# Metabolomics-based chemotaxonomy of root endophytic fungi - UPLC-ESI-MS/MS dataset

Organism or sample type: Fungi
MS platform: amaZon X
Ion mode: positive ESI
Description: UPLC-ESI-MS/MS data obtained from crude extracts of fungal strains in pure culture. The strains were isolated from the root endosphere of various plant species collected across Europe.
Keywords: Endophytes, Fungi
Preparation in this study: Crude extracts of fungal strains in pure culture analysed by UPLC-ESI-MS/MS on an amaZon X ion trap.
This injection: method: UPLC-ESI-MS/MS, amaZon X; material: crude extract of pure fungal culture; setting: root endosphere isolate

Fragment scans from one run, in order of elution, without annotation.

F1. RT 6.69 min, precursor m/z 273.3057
<pre>
105.0297,5
177.0637,4
178.9750,7
181.0490,4
188.9718,5
193.0185,100
194.0489,8
202.9872,5
205.0042,62
205.9938,4
215.0249,4
227.0725,32
229.0642,7
231.0064,13
245.0764,38
246.1745,4
255.0452,36
256.1804,3
</pre>

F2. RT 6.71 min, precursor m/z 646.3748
<pre>
336.0151,28
434.0771,90
435.1666,34
436.1490,64
480.0926,100
481.0779,30
501.0211,34
501.3687,42
519.5455,28
547.0172,64
548.0605,44
551.6354,56
551.9025,54
552.1976,58
552.9241,27
602.0911,40
628.0977,58
629.0662,31
</pre>

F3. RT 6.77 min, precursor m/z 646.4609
<pre>
434.0548,77
435.0644,42
435.9533,43
480.1064,79
498.5577,31
500.9176,43
501.3875,37
547.0239,82
547.9677,46
551.5569,50
551.9642,82
553.1528,81
554.1969,53
600.1004,41
604.1947,44
618.0825,31
628.0102,100
629.0594,35
</pre>

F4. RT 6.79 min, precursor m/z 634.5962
<pre>
344.9823,3
363.0092,4
421.9494,3
437.9738,52
438.9525,13
440.1015,3
485.0857,7
513.0249,5
536.0397,100
537.0231,29
537.9985,6
573.1514,3
591.0945,22
592.0725,9
615.1342,3
616.0997,5
617.0773,26
618.0142,8
</pre>

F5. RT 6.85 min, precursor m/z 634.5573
<pre>
345.0323,13
363.0096,6
396.8174,4
437.9868,46
438.9924,12
485.1037,7
536.0506,100
537.0411,25
571.0876,4
589.0785,14
590.1241,5
591.1032,22
592.1132,4
597.0688,4
615.0997,10
616.0306,6
617.0543,26
618.0490,4
</pre>

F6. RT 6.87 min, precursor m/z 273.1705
<pre>
105.0572,5
151.0005,3
177.0247,5
178.9684,5
189.0027,7
193.0231,100
202.9821,4
204.9937,53
213.0789,4
214.9646,3
218.9819,5
227.0762,15
229.0815,6
230.9801,13
242.9946,3
245.0739,49
255.0428,27
255.9926,4
</pre>

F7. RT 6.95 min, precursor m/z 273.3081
<pre>
105.0342,6
163.0703,5
179.0460,8
181.0591,5
189.0422,5
192.9879,100
202.9922,7
205.0112,58
205.9799,5
214.9663,4
217.0163,9
227.0663,37
229.0397,6
231.0400,18
245.0507,65
246.1179,4
255.0627,36
256.0359,5
</pre>

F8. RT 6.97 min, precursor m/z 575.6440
<pre>
241.0773,11
287.0881,36
339.1039,14
341.1280,33
381.1099,14
383.1306,51
419.1130,10
437.0938,20
484.9837,9
515.1288,9
530.0513,11
533.0757,35
534.0920,9
539.0929,13
540.0593,10
557.1062,100
558.1638,42
559.1187,40
</pre>

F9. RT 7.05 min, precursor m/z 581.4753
<pre>
273.0930,4
371.1197,8
389.1288,5
423.1213,24
424.0989,6
437.1248,5
441.1552,20
442.1365,6
465.1495,8
467.0672,13
483.0885,11
493.1330,6
511.1026,28
512.1342,13
537.2191,7
545.1953,7
563.1483,100
564.1299,38
</pre>

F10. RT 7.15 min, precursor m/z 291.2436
<pre>
123.1063,57
151.0268,9
167.0186,19
169.0311,12
189.0210,7
193.0141,64
194.9931,49
205.0045,10
213.0890,17
221.0150,13
227.0645,14
229.0974,8
231.0544,16
245.0675,7
249.0440,9
255.0819,16
273.0477,100
274.0414,12
</pre>

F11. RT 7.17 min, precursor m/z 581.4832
<pre>
275.1036,5
371.1900,11
389.1677,5
413.1327,4
423.1193,16
424.1447,5
441.1194,7
465.1589,18
466.1519,6
467.1100,38
468.0787,11
483.1135,33
484.1178,4
493.0953,5
511.1648,7
545.1775,4
563.1469,100
564.1229,30
</pre>

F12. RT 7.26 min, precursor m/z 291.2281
<pre>
123.0936,58
151.0197,14
167.0100,17
169.0248,12
181.0069,7
193.0177,71
194.0351,6
194.9790,43
205.0480,16
213.0487,16
220.9802,12
227.0842,12
231.0588,17
245.1056,13
249.0948,11
255.1356,7
273.0643,100
274.0316,12
</pre>

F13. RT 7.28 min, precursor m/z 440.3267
<pre>
190.9560,9
269.0909,43
270.0488,10
293.0389,3
313.0546,100
314.0580,16
317.9658,15
318.1082,3
319.0532,2
328.0222,2
377.0844,3
395.0127,2
396.1346,8
420.8644,3
421.3694,10
422.2697,4
423.2007,5
424.1892,3
</pre>

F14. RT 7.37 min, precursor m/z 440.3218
<pre>
225.0762,18
265.0983,15
269.0869,20
291.1340,11
313.0816,100
314.0532,26
323.2271,9
327.0877,13
329.0565,9
379.9236,14
396.0685,10
403.2398,17
412.9472,25
420.1902,16
421.2499,67
422.2488,47
423.3102,28
424.0640,11
</pre>

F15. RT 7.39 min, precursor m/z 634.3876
<pre>
276.9464,3
333.9510,3
364.8161,3
396.9715,2
397.2618,3
437.9757,51
438.9604,17
439.9531,3
520.1442,3
521.0527,4
534.0264,5
535.9932,100
537.0195,31
537.9690,3
591.1141,3
592.1022,4
616.0811,5
617.1103,9
</pre>

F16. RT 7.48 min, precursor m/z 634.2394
<pre>
333.9956,3
344.1110,3
437.9832,54
438.9797,13
440.0137,3
518.0720,4
521.0805,3
534.0507,17
534.9973,6
536.0258,100
537.0103,29
537.9893,4
572.0701,4
589.0403,3
598.0240,3
615.0251,5
616.0105,5
617.0516,6
</pre>

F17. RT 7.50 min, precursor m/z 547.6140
<pre>
232.9437,3
235.0217,2
292.9622,2
295.0041,1
349.2250,3
360.0389,7
361.0667,3
362.0355,5
367.2706,8
368.3040,3
385.2479,100
386.2419,24
420.0418,31
421.0160,5
422.0320,14
460.0488,3
462.0999,2
529.1572,2
</pre>

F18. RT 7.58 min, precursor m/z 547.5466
<pre>
225.9928,5
232.9463,7
292.9797,5
301.9733,4
360.0163,28
360.9864,5
361.9452,20
367.2422,6
385.2212,96
386.1997,13
420.0176,100
421.0297,24
422.0023,29
460.0876,6
487.0767,7
514.1431,5
529.2588,6
530.2449,4
</pre>

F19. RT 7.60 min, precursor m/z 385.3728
<pre>
135.1803,5
149.1492,5
191.1385,6
195.0065,7
215.0877,12
231.1476,5
287.9304,9
291.1703,8
320.2573,7
321.1493,6
324.2292,6
337.2664,7
339.2299,13
349.2016,19
363.1414,7
366.2439,9
367.2436,100
368.2089,28
</pre>

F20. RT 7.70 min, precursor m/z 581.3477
<pre>
245.1349,5
291.0773,11
367.2836,4
371.0868,4
371.2681,6
377.1575,5
385.1645,5
387.2806,5
395.1719,20
396.1382,8
413.1519,49
413.8900,4
414.1917,5
545.1898,9
562.1311,4
563.1294,100
564.1029,29
565.1555,4
</pre>

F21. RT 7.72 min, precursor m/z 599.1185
<pre>
273.1122,20
291.0822,49
291.9877,8
309.0426,6
413.1320,14
431.1557,13
441.1288,100
442.1093,20
459.1113,5
467.1419,6
483.1067,45
484.1002,9
485.0833,19
563.1816,10
579.1891,9
580.1583,7
581.1123,85
582.1136,15
</pre>

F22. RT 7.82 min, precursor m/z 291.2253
<pre>
123.0694,52
151.0068,11
167.0365,19
169.0266,9
188.9847,7
192.9865,62
195.0054,50
205.0253,13
213.0640,19
221.0393,15
227.0338,14
229.1129,6
231.0624,16
245.1311,7
249.0839,8
255.0493,12
273.0414,100
274.0615,11
</pre>

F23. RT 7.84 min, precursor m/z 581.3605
<pre>
289.1649,11
291.1074,9
371.1587,12
395.1570,18
412.1761,11
413.1545,50
466.1952,8
467.0668,14
483.0725,12
545.2132,10
553.0497,10
558.2292,12
559.3959,9
562.0787,31
562.4618,12
563.1256,100
564.0734,20
565.0869,9
</pre>

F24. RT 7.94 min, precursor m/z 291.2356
<pre>
123.0677,52
151.0349,11
167.0208,16
169.0300,13
189.0102,7
193.0093,69
194.9730,50
204.9858,11
213.0887,15
220.9969,14
227.0895,12
229.0820,10
231.0392,12
245.0291,11
248.9813,6
255.0419,16
273.0500,100
274.0568,12
</pre>

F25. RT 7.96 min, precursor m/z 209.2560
<pre>
105.0829,17
108.0846,7
117.0176,18
119.0843,10
123.0809,53
130.9368,9
133.0628,22
135.0751,11
137.0638,15
148.9929,22
161.2093,9
162.9765,36
164.9960,35
167.0395,25
177.1022,30
178.9928,12
180.9318,26
191.0358,100
</pre>

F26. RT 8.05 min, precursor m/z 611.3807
<pre>
289.1070,7
291.0489,14
303.0228,10
349.0175,15
373.0117,7
411.1556,12
453.0971,16
454.0961,6
471.0487,100
472.0674,26
473.1136,7
489.0757,18
513.0452,58
514.0809,15
575.0544,7
593.0665,68
594.1223,20
595.1088,7
</pre>

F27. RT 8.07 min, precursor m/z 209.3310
<pre>
105.1153,6
109.0838,5
119.1169,7
123.0241,27
133.0284,20
135.0980,15
137.0850,5
146.9937,5
148.9969,9
154.0532,4
159.0736,16
163.0025,34
167.0748,7
176.9341,12
189.9491,14
191.0188,100
192.9180,9
193.9643,8
</pre>

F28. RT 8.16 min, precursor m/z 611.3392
<pre>
291.0942,15
303.0727,21
317.1062,10
321.1290,23
348.9765,11
453.1173,24
471.0710,77
472.1036,14
489.0804,10
495.1640,13
513.1141,38
565.1044,11
575.1316,17
576.1213,10
592.0587,22
593.1202,100
594.0411,26
595.0774,16
</pre>

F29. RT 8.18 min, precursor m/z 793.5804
<pre>
222.0856,5
319.0912,5
329.0697,8
372.1788,5
390.1443,5
418.1279,7
475.1864,100
476.1976,17
480.1447,12
565.2220,10
625.1511,20
626.1961,5
648.1989,7
666.1950,7
733.1954,4
773.2928,9
775.2537,32
776.1988,11
</pre>

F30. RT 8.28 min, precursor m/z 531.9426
<pre>
357.1740,47
381.1381,21
385.2795,21
409.2642,24
438.4167,20
446.8055,21
456.2568,77
468.7615,28
482.2654,32
482.7412,34
494.3131,25
508.2036,20
509.2891,26
512.2133,32
513.2474,21
517.8008,100
518.2822,25
522.7364,25
</pre>

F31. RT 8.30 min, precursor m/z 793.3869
<pre>
222.1175,8
335.1835,15
358.1335,8
418.1725,8
475.1989,100
476.1907,18
478.2094,5
479.2804,13
480.2001,12
481.2380,9
565.1840,8
625.2080,27
648.1517,9
666.2498,6
765.3133,5
773.1387,11
774.2556,14
775.2061,16
</pre>

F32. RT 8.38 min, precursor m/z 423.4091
<pre>
223.0269,39
277.0513,11
293.1268,12
295.0698,58
296.1985,7
317.2541,14
351.0427,25
352.0485,18
369.1043,100
370.0740,8
377.2405,8
382.2740,15
396.9907,6
404.0842,7
405.2467,8
407.3010,10
412.7098,6
414.0465,15
</pre>

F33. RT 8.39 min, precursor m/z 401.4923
<pre>
128.9882,8
183.0489,9
184.0507,2
201.0516,100
202.0668,9
255.1621,2
257.0669,2
311.0833,21
311.8363,2
328.3531,3
329.0561,25
330.1184,4
349.3215,3
357.1398,2
367.2364,11
383.1215,10
384.1642,3
385.1710,21
</pre>

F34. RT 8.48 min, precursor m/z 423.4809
<pre>
195.0005,4
215.0297,5
251.0235,9
267.0518,5
295.1783,8
307.2168,4
313.0523,100
351.1526,11
361.3594,5
363.2165,8
369.0998,8
377.1481,5
386.2292,4
401.8863,4
403.2503,7
405.1812,32
406.2394,5
407.1559,17
</pre>

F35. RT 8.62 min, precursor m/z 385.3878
<pre>
217.1591,26
219.0318,18
233.0880,25
245.0975,36
247.0569,24
261.1299,53
263.0839,53
287.0804,95
288.0430,13
289.1105,36
291.0920,21
315.0629,86
325.1812,17
339.2038,42
343.0773,32
349.1638,13
367.1869,100
368.1488,14
</pre>

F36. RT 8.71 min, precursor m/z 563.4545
<pre>
203.0607,9
249.0911,9
273.1464,14
275.0585,17
353.1053,15
354.1637,7
371.1664,100
372.1552,22
423.1368,23
424.1309,6
465.1166,6
475.0954,38
476.1253,15
493.1149,44
494.1058,15
545.1418,86
546.1497,22
547.1147,7
</pre>

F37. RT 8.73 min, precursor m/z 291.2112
<pre>
123.0702,45
151.0628,9
167.0148,14
169.0500,12
189.0543,6
193.0078,62
194.9968,46
204.9905,12
213.0679,18
220.9892,16
227.0726,10
229.0904,6
231.0858,16
245.0550,8
249.0958,7
255.0483,11
273.0421,100
274.0599,7
</pre>

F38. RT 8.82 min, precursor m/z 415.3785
<pre>
119.0946,100
120.0967,10
127.0580,4
133.0556,16
133.9700,3
145.9594,2
151.0009,3
187.0688,1
247.0444,5
251.0559,5
263.0840,1
277.0645,21
277.9824,2
279.0998,3
295.0471,25
296.0319,1
397.1634,5
398.1160,3
</pre>

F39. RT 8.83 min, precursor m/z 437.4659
<pre>
230.1780,6
265.2389,10
290.1781,6
297.1157,6
303.0611,100
304.0836,16
307.9605,5
313.0219,9
333.0300,7
367.1159,9
375.2095,8
390.1903,8
407.1990,12
418.2448,22
419.0006,5
419.2772,7
421.1541,10
421.3964,7
</pre>

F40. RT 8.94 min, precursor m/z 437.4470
<pre>
171.0516,18
228.0202,11
283.0536,28
284.1513,15
289.1778,11
293.1158,13
303.0993,100
304.0445,16
305.1405,17
377.2506,12
391.2873,25
392.2319,16
393.2307,17
403.2213,28
414.3771,19
419.2469,59
420.1638,13
421.2085,36
</pre>

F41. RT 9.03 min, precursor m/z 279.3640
<pre>
121.0575,40
127.0982,68
135.1038,80
149.1036,100
153.0912,43
159.0966,30
161.1134,27
163.0925,73
167.0371,31
173.0884,26
175.1434,34
177.0755,41
195.1131,31
233.1895,30
241.1525,40
243.1645,100
259.1796,64
261.2511,95
</pre>

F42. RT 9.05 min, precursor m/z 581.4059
<pre>
193.0339,13
195.0074,10
245.0922,7
273.0997,39
274.0641,7
291.0747,100
292.0837,16
305.0900,8
395.1824,11
413.1470,47
414.1961,15
441.1113,37
442.1559,15
483.0750,11
545.1523,14
546.1749,8
563.1498,98
564.1263,27
</pre>

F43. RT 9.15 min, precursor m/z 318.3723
<pre>
120.1016,2
135.1364,1
252.2975,3
264.2440,4
265.2501,5
270.2596,6
273.2409,1
282.2767,53
282.8902,1
283.3105,7
290.9006,1
300.2599,100
301.2774,20
</pre>

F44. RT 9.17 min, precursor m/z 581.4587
<pre>
193.0279,14
194.9562,11
273.0987,31
291.0721,100
292.0508,8
375.1165,12
413.1349,42
414.2361,8
441.1060,33
442.1080,13
483.0914,24
545.1995,8
551.3669,8
562.0682,12
562.2994,9
563.1682,72
564.0927,27
565.1718,8
</pre>

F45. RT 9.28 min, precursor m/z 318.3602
<pre>
111.1261,2
121.0300,4
254.2119,2
262.1577,2
264.1712,2
265.2380,7
271.0656,2
272.2946,4
277.0320,2
280.2318,8
282.2798,56
283.3252,4
290.2733,2
291.0231,2
298.2679,23
299.1724,11
300.2563,100
301.1448,5
</pre>

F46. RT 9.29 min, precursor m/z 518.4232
<pre>
184.0463,100
185.0463,6
302.9980,11
389.2405,3
453.8343,3
454.4322,3
456.0219,3
460.1158,4
462.5379,3
471.0260,5
473.0003,8
478.0347,3
491.0374,3
499.3093,4
500.2734,92
501.0902,9
501.3785,23
502.0948,5
</pre>

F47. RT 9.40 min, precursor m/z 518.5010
<pre>
184.0397,31
185.1303,1
341.1157,1
385.1733,1
391.0251,1
439.0215,2
458.1650,2
471.0623,4
472.0487,2
473.1294,2
474.2518,3
475.7434,2
483.2130,2
486.2623,3
500.2859,100
501.2926,29
502.3087,4
506.2741,1
</pre>

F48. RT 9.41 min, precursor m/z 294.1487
<pre>
123.0732,20
124.0362,29
137.0571,31
141.0163,17
160.9809,23
169.0674,27
192.9684,25
193.7722,18
194.0069,59
194.9188,20
196.0166,52
259.1874,22
264.1190,51
264.2918,21
274.0284,100
275.1104,87
276.2733,96
277.0715,34
</pre>

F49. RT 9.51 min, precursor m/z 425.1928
<pre>
211.1101,82
212.1150,12
225.1422,21
251.1633,26
265.1235,18
267.1566,11
269.1671,100
270.1676,12
283.0940,19
299.1371,14
319.1753,13
337.1805,20
389.2627,18
396.3072,27
405.2732,35
406.1773,13
407.3901,32
408.2487,12
</pre>

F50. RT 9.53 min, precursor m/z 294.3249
<pre>
123.0513,20
125.0077,13
133.0807,13
137.0518,18
151.0826,13
159.0013,16
165.1576,31
168.9318,17
173.1697,15
183.0884,11
194.0138,19
195.9803,22
250.1707,60
264.2027,17
274.0807,66
275.1090,100
277.1428,41
292.7632,22
</pre>

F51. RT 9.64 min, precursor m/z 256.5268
<pre>
100.0840,17
123.0139,58
134.9906,24
154.9272,13
159.0214,27
171.0217,31
202.8676,13
213.9581,8
218.9310,13
227.1781,69
228.9578,13
231.8600,8
233.9266,73
237.2094,43
238.1990,49
239.1496,100
241.8353,17
253.7726,7
</pre>

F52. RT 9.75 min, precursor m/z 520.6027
<pre>
184.0434,100
184.9812,2
502.3024,74
503.3013,30
504.3400,4
</pre>

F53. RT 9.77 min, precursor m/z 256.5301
<pre>
118.9281,28
130.0827,30
156.0504,29
199.0524,55
200.1781,43
211.0665,33
213.0211,71
213.2114,49
214.0723,30
215.8031,32
226.0371,35
227.1475,44
231.8343,67
233.7730,100
237.1033,74
238.2259,27
239.1070,56
240.1632,36
</pre>

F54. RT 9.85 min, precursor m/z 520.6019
<pre>
184.0467,87
185.0265,6
186.0527,2
229.2720,2
356.1857,1
356.3987,1
374.9080,1
389.1888,1
407.0592,2
420.1479,2
457.0568,1
501.2822,3
502.3271,100
503.3000,20
504.3221,3
510.3505,2
511.9710,2
512.6214,1
</pre>

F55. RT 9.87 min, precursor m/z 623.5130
<pre>
237.8969,12
277.0858,14
332.0967,33
333.1274,24
352.2094,14
369.0580,54
423.1312,100
424.1346,18
441.1801,16
477.2231,46
478.1472,12
495.3006,39
496.1802,19
551.2075,73
552.1805,62
569.2513,83
592.1478,16
598.4290,17
</pre>

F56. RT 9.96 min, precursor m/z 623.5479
<pre>
349.1325,22
369.0796,9
419.1488,15
423.1650,29
441.1569,6
469.1374,14
477.2112,13
495.2089,10
551.1904,17
552.1721,9
569.2457,20
570.1230,7
604.1632,11
604.4031,7
605.1895,11
606.1290,7
606.4637,9
621.3235,100
</pre>

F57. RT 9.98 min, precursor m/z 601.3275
<pre>
201.1039,30
217.1248,44
277.2238,29
310.2987,33
353.2192,51
371.2153,53
401.1628,54
429.2908,37
459.2346,93
460.2979,35
511.3166,41
529.1202,27
552.3224,34
581.3551,50
582.3370,100
583.2032,71
584.1810,34
584.4240,29
</pre>

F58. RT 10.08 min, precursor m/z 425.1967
<pre>
169.1146,19
171.1050,29
209.0733,12
227.1295,18
229.1267,86
243.0226,10
265.0964,12
267.1884,21
281.1341,11
283.1456,15
285.1602,11
325.2057,11
337.1437,17
389.2581,22
396.2917,32
405.2720,49
407.2763,100
408.2590,28
</pre>

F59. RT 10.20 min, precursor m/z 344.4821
<pre>
102.1328,46
120.0982,81
121.0448,4
162.9752,8
163.1762,5
223.1202,3
244.9679,7
265.1251,10
267.8656,3
268.3166,4
282.2968,9
299.0514,6
300.3366,100
301.3237,19
315.9904,4
324.3345,7
325.1133,6
327.2093,6
</pre>

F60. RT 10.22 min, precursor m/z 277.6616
<pre>
107.0958,18
121.1286,32
135.0875,29
147.1054,35
149.1299,59
161.0853,45
163.1127,49
171.0969,24
175.1431,41
185.1156,31
189.0847,21
203.0987,18
207.1374,21
217.1556,29
221.0984,36
231.1792,52
241.1496,73
259.1664,100
</pre>
